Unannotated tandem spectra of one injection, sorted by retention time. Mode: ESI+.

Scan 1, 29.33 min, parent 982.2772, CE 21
++++, >50% | 202.0777
+++, 20-50% | 161.1528,657.4667,982.2806
++, 5-20% | 147.1764,382.9843,645.0073

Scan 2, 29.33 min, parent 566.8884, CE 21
++++, >50% | 202.0776
+++, 20-50% | 81.8181
++, 5-20% | 64.2647,70.5857,78.4445,90.7697,228.3638,250.6004,535.0314,549.6797

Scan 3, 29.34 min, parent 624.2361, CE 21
++++, >50% | 202.0775,624.2374
+++, 20-50% | 221.0838,239.0951,295.1028
++, 5-20% | 71.9604,146.0798,459.8534

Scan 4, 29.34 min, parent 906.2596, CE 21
++++, >50% | 202.0778,906.2581
+++, 20-50% | 228.7371,281.0520,355.0697,429.0870
++, 5-20% | 104.8976,288.0799,407.6974,575.9869

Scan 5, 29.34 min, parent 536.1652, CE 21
++++, >50% | 202.0781
+++, 20-50% | 281.0514,299.0610,536.1647
++, 5-20% | 58.0215,67.9334,90.0075,128.9928,415.0344,433.9892

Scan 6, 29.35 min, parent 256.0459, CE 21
++++, >50% | 194.0094,256.0460
+++, 20-50% | 202.0782
++, 5-20% | 50.9496,188.1285,203.0844,213.2369

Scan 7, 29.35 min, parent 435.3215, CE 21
++++, >50% | 202.0776
+++, 20-50% | 72.0746,203.0853,313.1827,411.9507
++, 5-20% | 118.8646,173.0023,300.9285

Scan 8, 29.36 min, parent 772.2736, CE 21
++++, >50% | 203.0855
++, 5-20% | 630.5185,635.5857,758.9509,772.2740

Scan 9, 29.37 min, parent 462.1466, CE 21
++++, >50% | 52.7431,58.7037,61.8176,80.3428,87.1457,91.8566,94.6870,107.6887,149.7185,347.1736

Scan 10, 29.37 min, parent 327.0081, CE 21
++++, >50% | 203.0852
++, 5-20% | 146.9422,172.8518,311.7881

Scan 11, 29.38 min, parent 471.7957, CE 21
++++, >50% | 66.0392,137.9156,144.1208,156.1921,174.9125,385.4214

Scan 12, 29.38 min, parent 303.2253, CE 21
++++, >50% | 102.1277
+++, 20-50% | 105.8825,108.0677,114.0442,116.9907

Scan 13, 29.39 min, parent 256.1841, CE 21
++++, >50% | 256.1841
++, 5-20% | 194.0095
+, <5% | 55.9098,75.8749,117.8477,159.0302,176.0748,181.1300,195.0520,199.9421

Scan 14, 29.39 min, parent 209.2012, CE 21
++++, >50% | 209.2012
+, <5% | 59.9863,149.0238,191.1423

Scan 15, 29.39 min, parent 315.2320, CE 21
++++, >50% | 52.9063,75.9172,106.0671,112.1093,257.2134,277.9132,313.6844

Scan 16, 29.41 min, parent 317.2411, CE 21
++++, >50% | 102.1277
+++, 20-50% | 51.0602,67.8797,118.1461,120.0517,148.0557,152.9291,229.7659

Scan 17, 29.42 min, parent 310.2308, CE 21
++++, >50% | 207.1857,310.2313
+++, 20-50% | 64.0823,125.1079,132.0350,133.9405,152.1404,154.0511,178.1131,282.2340

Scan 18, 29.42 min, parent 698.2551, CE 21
++++, >50% | 203.0856,221.0842,698.2539
+++, 20-50% | 239.0957,295.1029,299.0616,369.1236
++, 5-20% | 78.0826,281.0506,631.2311

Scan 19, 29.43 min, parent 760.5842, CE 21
++++, >50% | 203.0850,299.0619,301.0599,417.0353
+++, 20-50% | 149.0451,221.0847,281.0520,283.0492,357.0668,505.1066

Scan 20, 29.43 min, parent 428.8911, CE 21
++++, >50% | 359.0287
+++, 20-50% | 52.9579,94.8559,105.1071,108.1300,123.9514,172.9610,214.2578,341.0154

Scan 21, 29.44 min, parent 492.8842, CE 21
++++, >50% | 102.1276,203.0854
+++, 20-50% | 158.9642,492.8844
++, 5-20% | 65.9190,87.9580,91.0686,179.1709,343.7803,461.3781

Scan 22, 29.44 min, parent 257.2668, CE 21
++++, >50% | 257.2671
++, 5-20% | 63.9391,65.0812,71.9604,86.0715,107.9847,109.8455,221.0111

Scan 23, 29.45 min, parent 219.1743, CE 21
++++, >50% | 219.1742
+++, 20-50% | 203.0860
++, 5-20% | 98.9908

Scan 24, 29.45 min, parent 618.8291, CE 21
++++, >50% | 203.0853
+++, 20-50% | 78.0381,130.0372,473.1552,489.7695,604.0999,618.8292
++, 5-20% | 99.9820

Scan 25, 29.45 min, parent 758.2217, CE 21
++++, >50% | 758.2213
+++, 20-50% | 299.0617
++, 5-20% | 203.0850,239.0943,281.0510,355.0698,359.0288,415.0358,429.0896,503.1066

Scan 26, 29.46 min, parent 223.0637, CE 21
++++, >50% | 223.0634
+++, 20-50% | 149.0233,168.1697

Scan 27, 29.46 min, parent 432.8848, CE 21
++++, >50% | 156.9950,166.9034,232.2556,254.0855,432.8842

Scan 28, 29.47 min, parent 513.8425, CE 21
++++, >50% | 203.0849
++, 5-20% | 59.8591,65.2450,80.7002,84.5824,102.4473,124.7117,180.6282,357.3773,358.6448

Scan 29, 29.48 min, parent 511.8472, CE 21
++++, >50% | 116.8794,151.1141,160.1582,161.9187,172.1961,186.2196

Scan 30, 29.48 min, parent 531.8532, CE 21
++++, >50% | 56.9954,68.0917,122.9318,129.0897,142.0170,196.1402,255.7638,265.1056,288.1805,388.0858

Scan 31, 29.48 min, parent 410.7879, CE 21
++++, >50% | 203.0852
+++, 20-50% | 56.6886,168.6806
++, 5-20% | 50.6418,83.7557,100.8916,178.6678,190.5772,319.4592,397.7003

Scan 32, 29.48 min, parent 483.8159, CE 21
++++, >50% | 53.9194,224.0075,228.2647,290.8586

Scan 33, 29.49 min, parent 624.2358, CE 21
++++, >50% | 221.0850,225.0431,299.0616,624.2343
+++, 20-50% | 139.0992,228.1109,270.8828,295.1034,317.1254,561.7915

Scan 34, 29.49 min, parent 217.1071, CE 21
++++, >50% | 217.1062
+++, 20-50% | 155.0703
++, 5-20% | 74.0783,122.0295,173.0804,187.9096,199.0960,210.2332

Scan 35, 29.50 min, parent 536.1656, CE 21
++++, >50% | 203.0856
+++, 20-50% | 65.8986,179.1345,281.0518,299.0607,415.0367,536.1654
++, 5-20% | 67.0539,169.8229,321.6578

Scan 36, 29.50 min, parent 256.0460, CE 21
++++, >50% | 256.0458
+++, 20-50% | 194.0092
++, 5-20% | 175.8116,178.9061,202.0889,205.1046,224.1347,234.7406

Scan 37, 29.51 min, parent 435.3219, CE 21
++++, >50% | 203.0856
+++, 20-50% | 251.2693,312.1113,333.9196

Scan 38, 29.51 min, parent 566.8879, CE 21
++++, >50% | 98.9495,104.8904,163.8095,167.1136,167.8940,340.0619,385.0600,462.4685,476.5113

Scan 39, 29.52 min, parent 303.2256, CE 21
++++, >50% | 102.1278
+++, 20-50% | 51.9971,113.9975,127.9898

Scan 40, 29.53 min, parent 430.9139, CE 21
++++, >50% | 202.0778
+++, 20-50% | 98.9842,158.9643
++, 5-20% | 108.0656,208.9525,254.0062,414.2958

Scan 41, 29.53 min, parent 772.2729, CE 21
++++, >50% | 202.0779
+++, 20-50% | 679.4762,772.2729
++, 5-20% | 102.0633,158.9889,284.8239,303.1007,513.8738,703.0366

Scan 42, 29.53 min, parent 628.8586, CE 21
++++, >50% | 202.0776
+++, 20-50% | 158.9647,203.0844,424.0737,576.6056
++, 5-20% | 419.4665

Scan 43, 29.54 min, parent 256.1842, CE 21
++++, >50% | 256.1842
++, 5-20% | 194.0094,202.0780

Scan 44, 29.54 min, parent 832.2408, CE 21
++++, >50% | 355.0699,832.2406
+++, 20-50% | 202.0779
++, 5-20% | 221.0842,239.0959,281.0506,299.0624,415.0356,429.0894,739.1783

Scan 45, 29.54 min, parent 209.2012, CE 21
++++, >50% | 209.2013
++, 5-20% | 202.0781
+, <5% | 60.0460,82.1177,137.1774,149.0234,165.8267,203.0825

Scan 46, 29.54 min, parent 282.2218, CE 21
++++, >50% | 202.0776,282.2215
++, 5-20% | 80.0403,90.9769,123.8470,139.8720,141.9729,142.8730,203.0842,258.8840

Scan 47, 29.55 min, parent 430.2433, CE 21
++++, >50% | 158.9641,202.0779
+++, 20-50% | 430.2440
++, 5-20% | 108.0688,119.0761,186.8994,203.0857,236.8296,238.1984,313.2170

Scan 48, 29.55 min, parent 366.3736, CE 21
++++, >50% | 202.0777,366.3739
+++, 20-50% | 100.8759
++, 5-20% | 64.9552,141.8212,199.8840,287.7776,297.1064

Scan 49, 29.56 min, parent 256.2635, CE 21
++++, >50% | 256.2634
++, 5-20% | 194.0095,202.0777
+, <5% | 52.9195,88.0757,164.0109,164.1848

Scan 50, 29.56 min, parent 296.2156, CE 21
++++, >50% | 296.2152
+++, 20-50% | 202.0780,207.1854
++, 5-20% | 62.9145,90.9766,114.9837,125.1073,139.0488,203.0826
+, <5% | 150.1063

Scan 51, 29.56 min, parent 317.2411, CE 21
++++, >50% | 202.0786
+++, 20-50% | 50.0583,102.1278,103.9331,299.1613
++, 5-20% | 59.0420,84.0222,203.0851

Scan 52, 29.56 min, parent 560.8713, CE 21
++++, >50% | 202.0775
+++, 20-50% | 158.9643
++, 5-20% | 73.0675,125.0374,147.9765,203.0816,429.8570,440.3400

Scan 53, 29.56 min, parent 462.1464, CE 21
++++, >50% | 202.0781
+++, 20-50% | 203.0824,402.8337,437.3535

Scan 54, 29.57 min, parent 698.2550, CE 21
++++, >50% | 698.2548
+++, 20-50% | 221.0843,225.0433,295.1027,369.1242
++, 5-20% | 149.0446,216.9066,239.0949,299.0623,570.6608

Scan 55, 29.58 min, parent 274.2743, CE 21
++++, >50% | 274.2739
++, 5-20% | 56.9933,66.9848,94.9479,108.0199,134.9649,189.9690,200.8346

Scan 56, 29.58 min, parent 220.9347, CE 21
++++, >50% | 90.9767
+++, 20-50% | 67.9887,71.9364,203.0692

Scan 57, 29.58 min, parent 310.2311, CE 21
++++, >50% | 310.2308
+++, 20-50% | 207.1858
++, 5-20% | 62.2868,63.4743,69.4395,166.5832,179.5655,193.3365

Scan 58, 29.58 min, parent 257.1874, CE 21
++++, >50% | 257.1877
++, 5-20% | 67.8977,127.8727

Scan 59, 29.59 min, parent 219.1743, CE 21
++++, >50% | 219.1744
++, 5-20% | 53.9056,168.0039

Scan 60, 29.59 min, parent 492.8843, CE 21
++++, >50% | 102.1277
++, 5-20% | 150.1021,158.9641,218.2578,248.1488,259.2913,275.2061,384.1010,391.2815,492.8852

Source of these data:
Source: Homo sapiens; human cytomegalovirus
Instrument: Thermo Orbitrap Exploris 240
Run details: strain: primary human foreskin fibroblasts (HFF); method: positive mode, reversed phase C18; time: 72 hours post infection; material: cultured primary fibroblast cells; treatment: HCMV infection with vehicle (water); sample source: Primary human fibroblast cells (HFF)
Data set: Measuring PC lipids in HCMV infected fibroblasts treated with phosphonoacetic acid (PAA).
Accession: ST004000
